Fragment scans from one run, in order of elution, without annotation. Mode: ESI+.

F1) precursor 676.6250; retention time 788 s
218.1005; 9
336.1729; 69
337.1616; 13
350.1693; 34
449.2542; 13
463.2446; 24
549.2761; 51
550.2465; 19
563.2650; 100
564.2696; 34

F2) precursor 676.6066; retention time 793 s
336.1829; 56
337.1725; 15
350.1758; 32
351.1797; 8
449.2063; 9
463.2517; 20
549.2522; 42
550.2711; 14
563.2378; 100
564.2515; 37

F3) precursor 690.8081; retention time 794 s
232.1376; 10
336.1945; 31
350.1819; 59
351.2043; 17
463.2588; 23
477.2961; 14
563.2863; 100
564.2727; 35
577.2444; 52
578.2671; 18

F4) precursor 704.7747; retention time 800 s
232.1069; 9
350.1484; 54
351.1873; 13
368.1873; 8
477.2799; 19
478.2357; 7
577.2620; 100
578.2688; 30
579.2216; 7

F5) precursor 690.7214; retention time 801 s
336.1954; 30
350.1793; 52
351.1435; 12
463.2332; 24
477.2499; 9
563.2728; 100
564.2401; 35
565.2667; 10
577.2819; 55
578.2366; 17

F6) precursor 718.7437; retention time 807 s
232.0909; 7
350.1755; 17
364.1851; 43
365.2217; 14
477.2586; 8
491.2813; 16
492.2681; 6
591.2810; 100
592.2906; 39
593.2477; 6

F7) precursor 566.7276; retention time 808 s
341.2789; 75
342.2992; 27
385.7278; 7
386.2255; 6
387.2203; 100
387.7334; 23
388.2221; 75
388.7368; 12
389.1871; 8
415.2659; 9

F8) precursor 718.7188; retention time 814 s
232.1161; 6
350.2030; 20
351.1982; 6
364.2123; 42
365.2136; 14
382.1792; 6
477.2458; 9
491.2776; 12
591.3013; 100
592.2705; 36

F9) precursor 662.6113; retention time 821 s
218.1099; 8
336.1301; 60
337.1557; 12
354.1550; 9
449.2239; 24
450.2504; 10
549.2437; 100
550.2280; 28
551.2524; 12
607.2509; 8

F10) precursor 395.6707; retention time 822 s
251.1933; 28
269.1944; 33
271.1970; 12
293.2079; 36
307.2204; 15
311.2008; 100
312.2414; 22
325.2376; 16
377.3055; 92
378.2878; 24

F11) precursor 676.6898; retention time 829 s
336.1562; 60
337.2112; 16
350.1688; 36
351.1671; 10
354.2042; 11
463.2529; 28
549.2557; 55
550.2384; 16
563.2435; 100
564.2565; 41

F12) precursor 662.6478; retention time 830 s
218.1064; 6
336.1458; 57
337.1583; 13
354.1898; 8
449.2238; 25
450.2296; 9
549.2474; 100
550.2268; 33
551.2471; 15
607.2864; 11

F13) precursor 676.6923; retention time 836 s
336.1372; 69
337.1705; 16
350.1979; 34
351.1929; 10
449.2567; 10
463.2315; 34
549.2282; 46
550.2357; 16
563.2616; 100
564.2291; 33

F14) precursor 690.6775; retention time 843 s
336.1484; 34
350.1833; 72
351.2233; 21
368.1590; 14
463.2721; 30
563.2454; 100
564.2477; 43
571.3740; 25
577.2571; 78
578.2745; 24

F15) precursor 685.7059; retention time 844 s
196.0918; 7
214.1096; 3
527.2458; 4
640.3168; 100
641.3065; 36
642.2639; 7
668.3334; 41
669.3157; 19

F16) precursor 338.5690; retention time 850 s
111.1492; 7
135.1394; 11
149.1959; 10
163.1475; 11
177.1712; 7
219.2016; 7
303.2744; 86
304.2816; 25
321.2904; 100
322.2615; 21

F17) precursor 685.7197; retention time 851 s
196.1535; 7
214.0879; 4
445.1177; 3
612.3262; 3
640.2995; 100
641.2817; 38
642.2799; 7
666.6489; 4
668.3030; 42
669.3539; 19

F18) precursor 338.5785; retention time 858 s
121.1479; 8
135.1296; 9
163.1550; 9
177.1713; 12
193.2229; 7
226.1365; 8
303.2727; 82
304.3521; 14
321.2823; 100
322.3214; 15

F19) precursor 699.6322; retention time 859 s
196.0628; 6
210.1696; 8
654.3182; 100
655.2664; 32
656.2970; 6
682.3011; 10
683.3643; 4

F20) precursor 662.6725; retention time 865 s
218.0942; 5
336.1367; 56
337.1462; 13
354.1466; 4
449.2501; 26
450.1983; 8
549.2523; 100
550.2344; 34
551.2450; 7

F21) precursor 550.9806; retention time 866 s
296.2720; 5
298.3543; 100
299.3549; 24

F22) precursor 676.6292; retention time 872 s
218.0810; 8
336.1509; 66
337.1230; 11
350.1719; 31
449.2574; 10
463.2273; 19
549.2353; 47
550.2312; 18
563.2482; 100
564.2357; 30

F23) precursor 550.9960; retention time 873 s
171.1927; 3
297.1831; 5
298.3491; 100
299.3466; 21
505.3177; 4
507.2065; 4
534.3679; 3
535.2429; 4
535.4908; 4

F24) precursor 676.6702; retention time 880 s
336.1435; 54
337.1611; 14
350.1620; 36
449.2465; 12
463.2467; 23
464.2211; 10
549.2715; 44
550.2517; 17
563.2471; 100
564.2478; 41

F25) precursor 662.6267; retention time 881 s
218.1568; 7
336.1469; 57
337.1597; 12
354.1648; 10
449.2177; 22
450.2097; 9
549.2487; 100
550.2600; 33
551.2217; 9
607.2516; 4

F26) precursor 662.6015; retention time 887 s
218.1431; 8
336.1561; 64
337.1854; 16
354.1713; 10
449.2253; 28
450.1989; 8
549.2694; 100
550.2145; 36
551.2368; 8
607.2839; 5

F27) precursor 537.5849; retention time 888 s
197.1150; 9
213.0628; 10
255.1043; 100
256.1248; 12
491.3785; 8
492.3526; 5
497.2148; 20

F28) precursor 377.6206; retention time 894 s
157.1117; 72
159.1311; 100
160.1069; 14
171.0859; 94
172.0927; 14
173.1583; 12
197.1011; 36
199.1563; 13
251.1630; 17
253.2128; 47

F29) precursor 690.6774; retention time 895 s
336.1566; 18
350.1574; 67
351.2380; 19
368.1830; 11
463.2396; 26
477.2934; 15
563.2722; 100
564.2643; 39
577.2791; 51
578.2426; 27

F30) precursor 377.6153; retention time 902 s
157.1501; 26
159.1099; 23
171.1016; 31
197.1540; 21
251.1286; 77
253.2022; 32
283.2797; 19
293.1674; 100
294.1929; 23
307.1956; 29

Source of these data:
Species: Fungi
Mass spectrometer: amaZon X
Preparation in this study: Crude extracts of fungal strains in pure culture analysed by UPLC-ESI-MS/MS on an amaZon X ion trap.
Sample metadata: material: crude extract of pure fungal culture; setting: root endosphere isolate; method: UPLC-ESI-MS/MS, amaZon X
Dataset: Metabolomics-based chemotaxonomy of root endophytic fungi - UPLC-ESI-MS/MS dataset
